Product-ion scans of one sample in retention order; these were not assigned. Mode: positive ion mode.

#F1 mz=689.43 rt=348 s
m/z 103.07 [0.448] 135.84 [0.448] 144.07 [0.461] 145.08 [0.503] 215.78 [0.461] 225.45 [0.448] 370.91 [0.476] 415.04 [0.448] 465.28 [0.448] 491.94 [0.448] 600.75 [0.455] 621.38 [0.490] 689.16 [1.000] 689.43 [0.539].

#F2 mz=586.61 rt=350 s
m/z 103.33 [0.496] 122.06 [0.475] 130.40 [0.460] 166.07 [0.446] 177.11 [0.655] 195.61 [0.417] 197.64 [0.475] 219.12 [0.798] 357.85 [0.453] 509.30 [0.525] 574.82 [0.432] 578.67 [0.425] 586.32 [0.439] 586.59 [1.000].

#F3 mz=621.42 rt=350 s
m/z 101.06 [0.263] 169.25 [0.285] 205.14 [0.263] 261.15 [0.272] 319.18 [0.276] 333.19 [0.298] 590.00 [0.276] 606.16 [0.290] 607.61 [0.316] 614.38 [0.272] 619.38 [0.438] 619.64 [0.320] 619.89 [0.272] 621.41 [1.000].

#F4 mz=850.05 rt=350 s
m/z 133.09 [0.215] 140.40 [0.271] 145.09 [0.206] 164.96 [0.283] 186.10 [0.249] 280.92 [0.232] 589.30 [0.215] 658.41 [0.275] 676.66 [0.236] 716.46 [0.283] 731.20 [0.219] 808.00 [1.000] 808.82 [0.210] 808.99 [0.335].

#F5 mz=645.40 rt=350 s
m/z 133.09 [0.447] 144.39 [0.353] 147.10 [0.541] 177.11 [0.541] 221.07 [0.382] 255.15 [0.400] 277.16 [0.388] 620.56 [0.477] 623.77 [0.382] 629.04 [0.359] 638.40 [0.406] 643.64 [0.365] 645.40 [1.000] 645.65 [0.471].

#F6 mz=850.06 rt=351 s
m/z 151.09 [0.305] 200.10 [0.339] 216.96 [0.282] 221.95 [0.277] 226.96 [0.350] 301.82 [0.282] 624.38 [0.277] 675.98 [0.463] 694.00 [0.401] 698.86 [0.294] 711.43 [0.282] 774.85 [0.277] 808.00 [1.000] 847.50 [0.277].

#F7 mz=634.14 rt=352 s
m/z 109.07 [0.556] 133.09 [0.817] 177.04 [0.580] 180.11 [0.508] 191.13 [0.548] 208.45 [0.548] 345.95 [0.571] 358.87 [0.563] 570.32 [0.548] 608.73 [0.524] 620.57 [0.540] 631.97 [0.587] 634.15 [1.000] 634.39 [0.746].

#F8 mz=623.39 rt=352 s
m/z 101.06 [0.660] 168.43 [0.418] 436.24 [0.438] 455.25 [0.523] 536.62 [0.412] 575.60 [0.444] 619.87 [0.654] 621.42 [0.726] 621.63 [0.471] 623.13 [1.000] 623.17 [0.909] 623.22 [0.444] 623.38 [0.471] 623.63 [0.726].

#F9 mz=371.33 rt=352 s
m/z 93.07 [0.143] 106.40 [0.187] 109.10 [0.150] 119.06 [0.160] 142.95 [0.163] 200.02 [0.150] 223.90 [0.201] 242.92 [0.170] 248.96 [0.187] 268.26 [1.000] 269.27 [0.646] 274.23 [0.153] 310.89 [0.187] 355.87 [0.146].

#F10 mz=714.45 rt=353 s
m/z 164.10 [0.827] 209.13 [0.854] 236.81 [0.760] 237.14 [0.707] 249.81 [0.907] 419.25 [0.880] 442.25 [0.760] 477.78 [0.880] 483.60 [0.733] 551.29 [0.787] 586.61 [0.773] 681.40 [1.000] 714.45 [0.813] 714.69 [0.840].

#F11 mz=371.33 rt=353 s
m/z 171.12 [0.147] 188.95 [0.134] 190.70 [0.134] 213.21 [0.140] 218.73 [0.186] 232.84 [0.137] 268.26 [1.000] 268.33 [0.140] 269.27 [0.257] 293.19 [0.143] 300.40 [0.202] 318.84 [0.156] 318.88 [0.147] 356.90 [0.143].

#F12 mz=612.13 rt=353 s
m/z 101.57 [0.514] 158.09 [0.444] 168.43 [0.528] 173.60 [0.444] 177.11 [0.472] 184.62 [0.535] 221.08 [0.423] 267.08 [0.430] 355.20 [0.472] 468.78 [0.451] 482.29 [0.437] 600.40 [0.458] 611.87 [1.000] 612.37 [0.887].

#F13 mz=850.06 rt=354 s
m/z 94.07 [0.239] 332.53 [0.258] 337.98 [0.234] 349.21 [0.215] 396.41 [0.268] 461.99 [0.220] 527.31 [0.234] 544.99 [0.234] 563.99 [0.311] 599.37 [0.292] 625.11 [0.215] 676.99 [0.258] 694.18 [0.263] 808.01 [1.000].

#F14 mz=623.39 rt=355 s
m/z 138.10 [0.466] 147.12 [0.397] 217.65 [0.435] 475.78 [0.397] 540.35 [0.404] 552.08 [0.397] 567.53 [0.391] 619.85 [0.391] 621.38 [0.491] 621.42 [0.416] 621.62 [0.472] 623.12 [1.000] 623.38 [0.727] 623.56 [0.404].

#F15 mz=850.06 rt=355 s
m/z 158.09 [0.341] 173.01 [0.258] 177.03 [0.258] 239.80 [0.389] 248.92 [0.263] 297.98 [0.299] 359.97 [0.287] 533.30 [0.287] 615.68 [0.347] 637.39 [0.263] 777.49 [0.389] 807.73 [0.287] 808.00 [1.000] 808.98 [0.407].

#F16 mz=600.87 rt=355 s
m/z 102.07 [0.636] 133.09 [0.739] 149.75 [0.705] 175.12 [0.784] 197.12 [0.693] 209.13 [0.602] 283.64 [0.727] 398.20 [0.670] 426.93 [0.818] 477.61 [0.682] 550.32 [0.625] 570.35 [0.659] 588.17 [0.739] 600.87 [1.000].

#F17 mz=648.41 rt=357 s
m/z 102.07 [0.453] 109.08 [1.000] 146.09 [0.438] 207.61 [0.539] 209.12 [0.500] 419.76 [0.438] 433.25 [0.461] 462.26 [0.453] 462.79 [0.461] 477.94 [0.438] 516.64 [0.438] 609.36 [0.609] 622.04 [0.469] 648.39 [0.898].

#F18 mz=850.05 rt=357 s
m/z 236.96 [0.221] 245.93 [0.461] 322.14 [0.230] 383.18 [0.249] 387.99 [0.230] 456.29 [0.295] 477.30 [0.249] 540.48 [0.263] 643.38 [0.217] 675.97 [0.267] 693.84 [0.226] 703.76 [0.230] 808.00 [1.000] 808.11 [0.217].

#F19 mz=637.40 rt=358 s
m/z 53.47 [0.683] 124.08 [0.756] 173.76 [0.719] 209.13 [0.744] 209.81 [0.756] 231.14 [0.768] 244.49 [0.805] 246.15 [0.707] 339.17 [0.695] 595.37 [0.683] 625.80 [0.878] 637.36 [0.866] 637.40 [0.707] 637.64 [1.000].

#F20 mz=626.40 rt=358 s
m/z 102.06 [0.443] 147.10 [0.671] 168.07 [0.493] 177.79 [0.421] 179.10 [0.500] 197.62 [0.421] 224.64 [0.436] 233.06 [0.400] 245.67 [0.407] 345.86 [0.450] 515.78 [0.421] 548.72 [0.457] 626.38 [0.986] 626.63 [1.000].

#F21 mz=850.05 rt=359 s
m/z 52.33 [0.417] 144.08 [0.386] 144.10 [0.337] 283.03 [0.344] 307.98 [0.294] 309.08 [0.386] 501.01 [0.301] 530.62 [0.319] 578.84 [0.307] 675.95 [0.497] 807.89 [0.454] 808.01 [1.000] 809.00 [0.368] 810.01 [0.521].

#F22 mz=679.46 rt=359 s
m/z 89.18 [0.197] 183.11 [0.241] 191.13 [0.193] 329.20 [0.263] 333.20 [0.193] 361.22 [0.212] 446.87 [0.193] 548.86 [0.263] 607.29 [0.193] 614.04 [0.197] 641.73 [0.204] 656.77 [0.277] 672.05 [0.204] 679.46 [1.000].

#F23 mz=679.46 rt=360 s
m/z 111.57 [0.120] 120.39 [0.120] 131.09 [0.130] 157.03 [0.126] 158.59 [0.132] 171.10 [0.120] 265.15 [0.132] 398.22 [0.136] 462.28 [0.144] 480.92 [0.134] 564.35 [0.138] 566.55 [0.130] 664.42 [0.181] 679.45 [1.000].

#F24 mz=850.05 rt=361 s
m/z 175.13 [0.208] 220.45 [0.150] 227.92 [0.154] 287.15 [0.143] 359.02 [0.191] 675.98 [0.307] 760.44 [0.154] 802.97 [0.160] 808.00 [1.000] 808.09 [0.256] 808.14 [0.154] 808.19 [0.154] 808.98 [0.345] 810.03 [0.143].

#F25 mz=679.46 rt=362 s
m/z 195.11 [0.190] 202.79 [0.182] 211.13 [0.147] 239.80 [0.166] 348.86 [0.142] 467.28 [0.145] 534.78 [0.145] 555.75 [0.150] 585.31 [0.164] 627.38 [0.153] 662.90 [0.185] 664.43 [0.147] 676.44 [0.145] 679.46 [1.000].

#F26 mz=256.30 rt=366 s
m/z 87.93 [0.203] 98.04 [0.211] 130.41 [0.232] 134.94 [0.207] 145.92 [0.171] 171.39 [0.171] 180.91 [0.187] 199.91 [0.195] 201.95 [0.175] 212.92 [0.215] 218.92 [0.175] 234.93 [0.317] 252.95 [0.183] 256.30 [1.000].

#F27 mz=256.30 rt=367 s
m/z 91.06 [0.214] 105.02 [0.171] 115.70 [0.248] 128.01 [0.181] 151.07 [0.271] 185.91 [0.291] 185.93 [0.257] 205.92 [0.229] 216.93 [0.176] 218.92 [0.205] 221.92 [0.271] 236.95 [0.229] 252.95 [0.238] 256.30 [1.000].

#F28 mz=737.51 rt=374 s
m/z 158.12 [0.254] 200.13 [0.234] 319.16 [0.229] 347.08 [0.289] 371.06 [0.264] 384.19 [0.219] 483.05 [0.279] 485.75 [0.279] 602.76 [0.219] 673.68 [0.224] 720.77 [0.224] 733.28 [0.234] 735.48 [0.274] 737.50 [1.000].

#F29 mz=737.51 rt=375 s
m/z 115.08 [0.115] 125.06 [0.145] 135.01 [0.115] 144.08 [0.126] 280.15 [0.104] 343.18 [0.140] 484.30 [0.148] 569.26 [0.126] 605.73 [0.104] 635.22 [0.107] 687.05 [0.110] 699.74 [0.110] 735.08 [0.142] 737.50 [1.000].

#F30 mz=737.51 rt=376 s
m/z 69.45 [0.140] 98.53 [0.153] 116.94 [0.145] 147.10 [0.127] 239.15 [0.137] 471.27 [0.119] 491.27 [0.172] 603.95 [0.137] 638.69 [0.169] 671.21 [0.127] 682.39 [0.124] 707.77 [0.148] 734.12 [0.190] 737.50 [1.000].

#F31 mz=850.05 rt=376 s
m/z 173.09 [0.313] 185.95 [0.264] 319.93 [0.264] 437.25 [0.282] 478.82 [0.258] 504.87 [0.288] 623.06 [0.282] 631.21 [0.282] 647.71 [0.313] 675.96 [0.503] 678.97 [0.301] 725.10 [0.344] 808.01 [1.000] 808.10 [0.307].

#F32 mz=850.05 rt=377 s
m/z 87.81 [0.175] 135.00 [0.179] 147.00 [0.179] 289.94 [0.191] 319.95 [0.187] 431.96 [0.237] 626.35 [0.202] 641.64 [0.175] 714.93 [0.265] 759.00 [0.187] 808.01 [1.000] 808.09 [0.206] 808.99 [0.311] 809.01 [0.253].

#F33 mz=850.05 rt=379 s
m/z 154.00 [0.300] 164.96 [0.333] 254.04 [0.347] 319.95 [0.287] 349.15 [0.327] 484.85 [0.327] 501.77 [0.293] 603.74 [0.300] 706.81 [0.287] 712.10 [0.407] 781.96 [0.360] 807.98 [1.000] 809.13 [0.393] 810.17 [0.320].

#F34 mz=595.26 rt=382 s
m/z 127.08 [0.471] 166.09 [0.372] 199.08 [0.438] 200.02 [0.380] 235.10 [0.455] 235.13 [0.364] 276.09 [0.372] 307.17 [0.421] 361.17 [0.364] 390.84 [0.421] 463.82 [0.397] 508.04 [0.380] 509.18 [0.562] 595.25 [1.000].

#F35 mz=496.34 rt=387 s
m/z 104.10 [0.353] 107.09 [0.316] 125.00 [0.679] 126.01 [0.258] 128.88 [0.242] 167.07 [0.253] 184.07 [1.000] 236.18 [0.311] 239.24 [0.274] 281.13 [0.242] 347.84 [0.232] 350.83 [0.242] 352.04 [0.279] 371.95 [0.242].

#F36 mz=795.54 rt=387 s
m/z 240.55 [0.200] 351.19 [0.270] 407.22 [0.210] 485.28 [0.240] 496.33 [0.205] 521.22 [0.225] 573.75 [0.210] 624.37 [0.245] 661.39 [0.220] 665.18 [0.290] 686.73 [0.220] 690.05 [0.250] 758.97 [0.250] 795.54 [1.000].

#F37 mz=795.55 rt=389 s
m/z 97.80 [0.114] 184.07 [0.106] 184.10 [0.119] 363.20 [0.117] 383.22 [0.114] 388.90 [0.108] 458.08 [0.108] 593.34 [0.104] 619.39 [0.108] 656.58 [0.114] 677.27 [0.110] 716.44 [0.110] 788.42 [0.108] 795.55 [1.000].

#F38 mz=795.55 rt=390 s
m/z 112.09 [0.073] 243.12 [0.081] 323.69 [0.080] 359.09 [0.080] 362.75 [0.076] 385.10 [0.083] 610.78 [0.090] 634.85 [0.074] 654.26 [0.073] 659.90 [0.073] 668.92 [0.080] 678.60 [0.099] 682.02 [0.086] 795.55 [1.000].

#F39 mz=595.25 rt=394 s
m/z 65.54 [0.251] 157.71 [0.196] 179.10 [0.204] 217.09 [0.375] 222.91 [0.221] 234.06 [0.234] 235.10 [0.328] 253.11 [0.200] 316.17 [0.204] 375.26 [0.200] 417.35 [0.213] 491.16 [0.196] 573.84 [0.200] 595.25 [1.000].

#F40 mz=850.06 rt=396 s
m/z 225.08 [0.280] 227.00 [0.274] 452.96 [0.258] 472.99 [0.296] 526.97 [0.258] 563.97 [0.296] 616.01 [0.274] 631.03 [0.263] 636.85 [0.263] 656.20 [0.312] 698.68 [0.263] 807.99 [1.000] 808.31 [0.274] 809.01 [0.479].

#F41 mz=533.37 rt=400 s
m/z 101.06 [0.201] 135.01 [0.265] 164.08 [0.205] 258.89 [0.237] 264.95 [0.178] 292.91 [0.178] 321.93 [0.242] 371.04 [0.205] 374.86 [0.196] 435.14 [0.201] 497.32 [0.192] 529.32 [0.338] 533.36 [1.000] 533.44 [0.196].

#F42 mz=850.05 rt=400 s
m/z 64.75 [0.493] 142.27 [0.311] 246.92 [0.318] 285.17 [0.324] 432.93 [0.365] 493.19 [0.324] 563.96 [0.304] 643.94 [0.338] 672.08 [0.378] 676.97 [0.372] 708.21 [0.324] 731.12 [0.358] 794.04 [0.358] 808.00 [1.000].

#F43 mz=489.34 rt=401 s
m/z 61.50 [0.150] 133.09 [0.129] 136.06 [0.147] 136.93 [0.150] 142.93 [0.132] 235.13 [0.144] 300.89 [0.132] 340.36 [0.132] 385.15 [0.135] 410.89 [0.132] 419.18 [0.187] 430.82 [0.138] 447.93 [0.153] 489.34 [1.000].

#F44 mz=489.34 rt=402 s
m/z 147.11 [0.288] 235.12 [0.341] 260.85 [0.356] 279.12 [0.318] 314.85 [0.333] 326.83 [0.447] 329.22 [0.295] 339.11 [0.326] 359.08 [0.356] 410.85 [0.341] 429.28 [0.409] 444.22 [0.348] 475.20 [0.348] 489.34 [1.000].

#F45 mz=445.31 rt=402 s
m/z 123.30 [0.138] 233.44 [0.138] 263.14 [0.141] 323.30 [0.121] 332.21 [0.141] 337.24 [0.138] 339.20 [0.129] 357.20 [0.149] 365.15 [0.149] 376.71 [0.184] 403.88 [0.132] 418.51 [0.132] 445.31 [1.000] 445.52 [0.135].

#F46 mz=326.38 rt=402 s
m/z 78.07 [0.241] 88.10 [0.108] 107.05 [0.229] 116.97 [0.205] 130.60 [0.211] 170.10 [0.169] 184.21 [0.235] 186.23 [0.699] 186.87 [0.120] 228.12 [0.241] 245.89 [0.235] 303.28 [0.283] 326.38 [1.000] 326.42 [0.343].

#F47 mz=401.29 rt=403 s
m/z 135.11 [0.196] 146.03 [0.179] 172.17 [0.183] 266.53 [0.200] 274.71 [0.204] 284.26 [0.183] 297.88 [0.192] 300.54 [0.174] 307.20 [0.204] 312.86 [0.157] 364.39 [0.162] 399.16 [0.170] 401.21 [0.196] 401.28 [1.000].

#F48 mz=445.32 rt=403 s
m/z 58.86 [0.202] 151.91 [0.266] 158.02 [0.216] 207.09 [0.211] 210.97 [0.206] 252.86 [0.197] 275.01 [0.261] 306.96 [0.271] 323.14 [0.220] 359.24 [0.193] 365.14 [0.206] 408.86 [0.234] 409.75 [0.216] 445.31 [1.000].

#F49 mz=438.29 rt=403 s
m/z 140.95 [0.326] 222.97 [0.306] 223.64 [0.340] 271.12 [0.395] 283.25 [0.306] 355.11 [0.340] 372.16 [0.320] 391.14 [1.000] 409.16 [0.354] 411.03 [0.306] 417.17 [0.286] 435.79 [0.313] 438.22 [0.381] 438.30 [0.286].

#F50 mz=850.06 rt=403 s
m/z 118.59 [0.152] 135.81 [0.142] 145.95 [0.181] 302.14 [0.145] 328.96 [0.163] 565.15 [0.145] 606.84 [0.145] 610.24 [0.167] 655.95 [0.156] 655.98 [0.145] 675.98 [0.174] 773.02 [0.160] 807.99 [1.000] 808.09 [0.248].

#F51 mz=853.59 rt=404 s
m/z 124.08 [0.124] 184.08 [0.141] 220.92 [0.122] 305.16 [0.112] 314.11 [0.143] 360.10 [0.134] 361.14 [0.117] 678.63 [0.112] 761.46 [0.126] 781.48 [0.155] 807.99 [0.138] 808.10 [0.112] 810.03 [0.117] 853.58 [1.000].

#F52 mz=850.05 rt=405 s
m/z 164.97 [0.322] 290.15 [0.283] 361.05 [0.276] 421.18 [0.283] 581.32 [0.375] 631.29 [0.316] 655.97 [0.349] 720.35 [0.303] 796.28 [0.382] 802.15 [0.388] 807.99 [1.000] 808.99 [0.375] 818.99 [0.316] 846.56 [0.355].

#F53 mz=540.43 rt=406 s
m/z 54.38 [0.194] 102.09 [0.450] 123.12 [0.289] 138.42 [0.201] 242.91 [0.234] 255.46 [0.212] 255.97 [0.209] 283.26 [1.000] 284.27 [0.333] 321.92 [0.377] 340.32 [0.608] 349.24 [0.205] 385.71 [0.216] 433.98 [0.201].

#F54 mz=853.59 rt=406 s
m/z 114.09 [0.116] 236.97 [0.111] 523.93 [0.126] 596.28 [0.116] 601.29 [0.118] 631.33 [0.136] 644.19 [0.126] 675.99 [0.151] 714.45 [0.123] 719.26 [0.136] 765.03 [0.131] 808.02 [0.121] 851.65 [0.113] 853.59 [1.000].

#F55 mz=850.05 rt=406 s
m/z 115.08 [0.327] 220.94 [0.274] 368.33 [0.340] 368.36 [0.346] 412.14 [0.359] 449.20 [0.274] 477.26 [0.281] 607.38 [0.288] 612.03 [0.438] 643.26 [0.288] 663.71 [0.359] 697.76 [0.307] 765.45 [0.366] 808.00 [1.000].

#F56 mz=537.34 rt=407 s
m/z 115.88 [0.193] 139.25 [0.239] 175.99 [0.225] 267.13 [0.202] 283.26 [0.498] 288.14 [0.249] 312.47 [0.225] 329.17 [0.202] 329.47 [0.225] 346.09 [0.216] 467.68 [0.216] 495.22 [0.202] 535.35 [0.216] 537.34 [1.000].

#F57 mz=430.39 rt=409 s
m/z 82.82 [0.389] 136.94 [0.354] 163.97 [0.292] 225.91 [0.285] 230.15 [0.299] 268.88 [0.319] 291.17 [0.347] 311.30 [1.000] 312.28 [0.292] 313.30 [0.285] 323.13 [0.299] 335.35 [0.403] 341.13 [0.285] 362.25 [0.326].

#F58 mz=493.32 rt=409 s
m/z 45.11 [0.336] 111.01 [0.365] 152.08 [0.336] 243.12 [0.270] 259.11 [0.343] 263.16 [0.270] 296.57 [0.445] 313.87 [0.365] 337.15 [0.314] 347.19 [0.328] 363.22 [0.270] 378.91 [0.270] 435.21 [0.285] 493.31 [1.000].

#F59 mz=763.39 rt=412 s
m/z 146.97 [0.383] 147.00 [0.238] 184.64 [0.244] 203.04 [0.259] 221.06 [0.420] 316.69 [0.244] 366.13 [0.244] 367.20 [0.264] 414.82 [0.238] 421.23 [1.000] 422.24 [0.389] 632.56 [0.259] 672.73 [0.280] 741.11 [0.249].

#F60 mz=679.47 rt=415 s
m/z 55.50 [0.221] 123.05 [0.221] 137.13 [0.294] 227.20 [0.173] 268.95 [0.208] 292.90 [0.173] 299.25 [0.186] 313.45 [0.238] 394.95 [0.173] 463.80 [0.212] 537.47 [0.234] 539.51 [0.182] 570.79 [0.195] 679.46 [1.000].

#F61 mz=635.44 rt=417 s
m/z 101.52 [0.330] 157.85 [0.237] 158.95 [0.266] 161.11 [0.283] 226.96 [0.589] 267.16 [0.283] 269.08 [0.272] 305.17 [0.249] 321.24 [0.243] 436.88 [0.266] 627.24 [0.237] 631.48 [0.237] 633.46 [0.272] 635.43 [1.000].

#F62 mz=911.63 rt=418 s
m/z 231.03 [0.152] 342.16 [0.168] 618.79 [0.217] 675.23 [0.221] 687.50 [0.188] 721.84 [0.172] 746.66 [0.225] 746.79 [0.168] 751.89 [0.143] 758.79 [0.160] 762.96 [0.152] 911.39 [0.152] 911.52 [0.176] 911.62 [1.000].

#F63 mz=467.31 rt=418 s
m/z 119.05 [0.268] 159.09 [0.370] 169.09 [0.260] 170.10 [0.331] 222.92 [0.307] 227.05 [0.331] 246.23 [0.323] 257.14 [0.370] 279.15 [0.559] 313.20 [0.362] 369.24 [0.315] 379.22 [0.315] 419.19 [0.331] 467.31 [1.000].

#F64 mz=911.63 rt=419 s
m/z 127.64 [0.160] 188.10 [0.150] 430.85 [0.134] 476.23 [0.115] 512.85 [0.169] 525.80 [0.144] 550.82 [0.144] 601.10 [0.125] 613.74 [0.166] 668.74 [0.160] 733.03 [0.144] 744.98 [0.128] 875.42 [0.118] 911.62 [1.000].

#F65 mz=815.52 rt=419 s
m/z 88.11 [0.185] 118.17 [0.214] 158.98 [0.206] 161.12 [0.185] 184.08 [0.222] 200.95 [0.193] 226.96 [0.181] 473.02 [0.181] 507.25 [0.189] 627.71 [0.206] 658.69 [0.189] 730.01 [0.214] 815.33 [0.210] 815.51 [1.000].

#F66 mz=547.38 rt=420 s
m/z 159.07 [0.232] 228.05 [0.232] 232.93 [0.241] 274.87 [0.217] 297.06 [0.305] 341.95 [0.232] 383.18 [0.212] 419.26 [0.241] 527.31 [0.232] 534.00 [0.266] 545.34 [0.212] 545.39 [0.325] 547.31 [0.227] 547.38 [1.000].

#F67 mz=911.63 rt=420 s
m/z 322.87 [0.138] 354.17 [0.169] 389.19 [0.149] 510.83 [0.180] 530.77 [0.211] 543.76 [0.153] 565.34 [0.176] 572.53 [0.180] 585.71 [0.276] 623.24 [0.169] 637.73 [0.153] 681.36 [0.153] 794.30 [0.142] 911.63 [1.000].

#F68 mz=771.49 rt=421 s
m/z 129.19 [0.124] 158.96 [0.144] 185.11 [0.135] 228.13 [0.118] 230.12 [0.153] 275.12 [0.202] 347.15 [0.124] 476.57 [0.124] 492.82 [0.133] 552.57 [0.193] 559.84 [0.135] 708.24 [0.118] 758.38 [0.118] 771.48 [1.000].

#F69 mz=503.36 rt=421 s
m/z 153.05 [0.140] 207.10 [0.169] 285.15 [0.219] 323.86 [0.147] 369.15 [0.169] 382.48 [0.151] 385.22 [0.194] 387.26 [0.147] 447.27 [0.155] 465.23 [0.180] 501.42 [0.147] 501.46 [0.147] 503.35 [1.000] 503.42 [0.162].

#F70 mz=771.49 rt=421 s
m/z 108.42 [0.280] 141.09 [0.321] 165.20 [0.270] 199.09 [0.249] 226.95 [0.295] 259.14 [0.264] 285.13 [0.270] 412.99 [0.316] 538.53 [0.311] 555.76 [0.264] 558.29 [0.249] 640.38 [0.244] 674.67 [0.254] 771.48 [1.000].

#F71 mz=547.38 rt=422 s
m/z 135.00 [0.301] 138.13 [0.272] 139.93 [0.358] 155.03 [0.295] 192.45 [0.324] 199.10 [0.283] 204.96 [0.341] 213.08 [0.260] 277.50 [0.277] 306.17 [0.295] 312.18 [0.330] 416.93 [0.376] 438.71 [0.301] 547.38 [1.000].

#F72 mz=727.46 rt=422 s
m/z 111.05 [0.136] 135.00 [0.130] 141.05 [0.198] 183.11 [0.142] 200.09 [0.167] 243.12 [0.130] 301.14 [0.155] 463.26 [0.130] 563.52 [0.130] 658.39 [0.133] 667.54 [0.152] 685.44 [0.139] 692.47 [0.139] 727.46 [1.000].

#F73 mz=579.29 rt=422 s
m/z 243.94 [0.153] 245.09 [0.137] 251.01 [0.134] 276.24 [0.195] 295.16 [0.141] 301.14 [1.000] 302.14 [0.303] 303.12 [0.147] 303.15 [0.144] 313.22 [0.141] 383.83 [0.141] 392.63 [0.188] 577.39 [0.144] 579.30 [0.147].

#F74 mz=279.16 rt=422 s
m/z 50.48 [0.230] 105.07 [0.255] 111.33 [0.221] 117.81 [0.230] 121.03 [0.353] 134.94 [0.260] 148.45 [0.284] 149.02 [1.000] 150.03 [0.319] 176.01 [0.279] 207.10 [0.186] 212.05 [0.240] 221.75 [0.274] 234.91 [0.216].

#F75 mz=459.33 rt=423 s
m/z 77.02 [0.099] 207.14 [0.173] 240.99 [0.180] 242.65 [0.084] 258.88 [0.099] 274.36 [0.084] 303.49 [0.115] 333.18 [0.115] 357.12 [0.084] 403.30 [0.121] 447.29 [0.087] 459.13 [0.192] 459.26 [0.136] 459.33 [1.000].

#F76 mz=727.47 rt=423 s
m/z 73.37 [0.148] 111.82 [0.174] 156.07 [0.128] 216.13 [0.154] 260.12 [0.157] 451.29 [0.128] 463.24 [0.134] 585.07 [0.145] 594.79 [0.128] 630.20 [0.174] 641.11 [0.142] 725.44 [0.140] 727.28 [0.160] 727.46 [1.000].

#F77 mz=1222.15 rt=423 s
m/z 191.22 [0.097] 251.62 [0.113] 258.83 [0.111] 295.82 [0.135] 301.14 [1.000] 795.45 [0.119] 821.23 [0.121] 846.20 [0.162] 846.59 [0.140] 875.17 [0.119] 878.10 [0.100] 885.27 [0.097] 959.70 [0.097] 1022.61 [0.127].

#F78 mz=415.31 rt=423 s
m/z 68.37 [0.096] 108.83 [0.094] 140.96 [0.141] 157.00 [0.088] 252.94 [0.121] 261.25 [0.110] 301.14 [0.102] 301.17 [0.124] 302.15 [0.165] 359.22 [0.116] 371.16 [0.113] 402.79 [0.091] 415.06 [0.110] 415.31 [1.000].

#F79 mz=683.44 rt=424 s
m/z 109.06 [0.104] 155.07 [0.106] 171.06 [0.139] 185.08 [0.115] 186.10 [0.139] 191.13 [0.125] 215.08 [0.111] 495.26 [0.106] 549.99 [0.120] 597.30 [0.106] 680.42 [0.127] 683.43 [1.000] 683.53 [0.167] 683.64 [0.115].

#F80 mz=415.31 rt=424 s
m/z 125.07 [0.204] 145.10 [0.171] 147.08 [0.188] 149.09 [0.150] 193.08 [0.158] 291.18 [0.167] 301.02 [0.162] 302.89 [0.179] 334.48 [0.179] 371.28 [0.179] 384.88 [0.242] 413.13 [0.208] 415.30 [1.000] 415.35 [0.179].

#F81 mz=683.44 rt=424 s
m/z 92.09 [0.104] 149.09 [0.109] 156.08 [0.107] 199.10 [0.164] 301.16 [0.118] 385.24 [0.120] 397.30 [0.111] 455.05 [0.104] 498.26 [0.107] 549.27 [0.125] 557.28 [0.113] 579.62 [0.176] 680.43 [0.132] 683.43 [1.000].

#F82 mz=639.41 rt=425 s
m/z 111.04 [0.099] 158.96 [0.087] 196.18 [0.091] 199.10 [0.129] 263.20 [0.087] 295.10 [0.092] 301.22 [0.091] 344.84 [0.089] 359.24 [0.094] 375.20 [0.127] 513.26 [0.141] 553.29 [0.110] 639.41 [1.000] 639.52 [0.115].

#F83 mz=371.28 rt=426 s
m/z 54.93 [0.249] 66.77 [0.158] 109.10 [0.158] 114.98 [0.183] 120.05 [0.183] 188.01 [0.195] 196.84 [0.158] 324.31 [0.166] 342.97 [0.149] 360.19 [0.158] 368.32 [0.162] 371.13 [0.174] 371.17 [0.178] 371.28 [1.000].

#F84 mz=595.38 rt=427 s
m/z 83.06 [0.084] 115.09 [0.093] 188.06 [0.140] 188.09 [0.087] 199.09 [0.087] 243.12 [0.094] 309.32 [0.084] 323.87 [0.094] 460.83 [0.101] 496.29 [0.098] 509.28 [0.098] 571.05 [0.081] 593.42 [0.116] 595.38 [1.000].

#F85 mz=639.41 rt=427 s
m/z 85.54 [0.264] 127.03 [0.324] 128.96 [0.258] 156.08 [0.225] 158.96 [0.258] 240.11 [0.264] 284.27 [0.231] 345.22 [0.247] 414.83 [0.236] 479.28 [0.231] 533.04 [0.236] 551.32 [0.286] 639.41 [1.000] 639.52 [0.231].

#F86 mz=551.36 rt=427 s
m/z 53.46 [0.172] 142.18 [0.164] 169.12 [0.215] 261.03 [0.136] 343.89 [0.124] 364.87 [0.124] 366.85 [0.164] 371.97 [0.130] 427.24 [0.138] 435.18 [0.133] 449.95 [0.141] 451.99 [0.141] 548.39 [0.124] 551.35 [1.000].

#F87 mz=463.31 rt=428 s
m/z 108.84 [0.344] 213.01 [0.319] 273.00 [0.344] 287.96 [0.395] 293.07 [0.403] 313.19 [0.353] 316.03 [0.462] 323.10 [0.302] 365.14 [0.336] 377.19 [0.328] 403.35 [0.311] 419.17 [0.454] 463.24 [0.328] 463.30 [1.000].

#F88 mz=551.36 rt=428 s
m/z 139.53 [0.091] 171.07 [0.081] 195.40 [0.091] 218.08 [0.068] 276.93 [0.074] 279.13 [0.069] 287.15 [0.096] 368.89 [0.072] 372.18 [0.078] 417.34 [0.072] 425.25 [0.116] 465.25 [0.107] 479.27 [0.078] 551.35 [1.000].

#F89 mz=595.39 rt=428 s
m/z 59.42 [0.228] 175.09 [0.219] 191.13 [0.251] 200.10 [0.237] 247.17 [0.237] 277.14 [0.237] 278.87 [0.224] 309.39 [0.251] 436.19 [0.224] 469.24 [0.224] 533.35 [0.274] 593.36 [0.324] 595.38 [1.000] 595.51 [0.283].

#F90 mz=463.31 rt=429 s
m/z 194.94 [0.197] 207.14 [0.148] 211.10 [0.159] 264.91 [0.193] 276.12 [0.159] 277.33 [0.174] 319.42 [0.163] 337.10 [0.170] 339.10 [0.167] 387.33 [0.163] 403.18 [0.216] 409.17 [0.167] 437.17 [0.163] 463.30 [1.000].

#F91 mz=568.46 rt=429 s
m/z 51.82 [0.266] 102.07 [0.288] 102.09 [0.353] 175.04 [0.364] 226.98 [0.261] 300.84 [0.272] 310.81 [0.261] 311.30 [1.000] 319.54 [0.272] 344.85 [0.255] 368.35 [0.690] 369.34 [0.326] 394.37 [0.342] 565.33 [0.255].

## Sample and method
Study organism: Actinomyces
Mass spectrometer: maXis
Project: ICBG Stuffs Upload
Tags: proteomics
Accession: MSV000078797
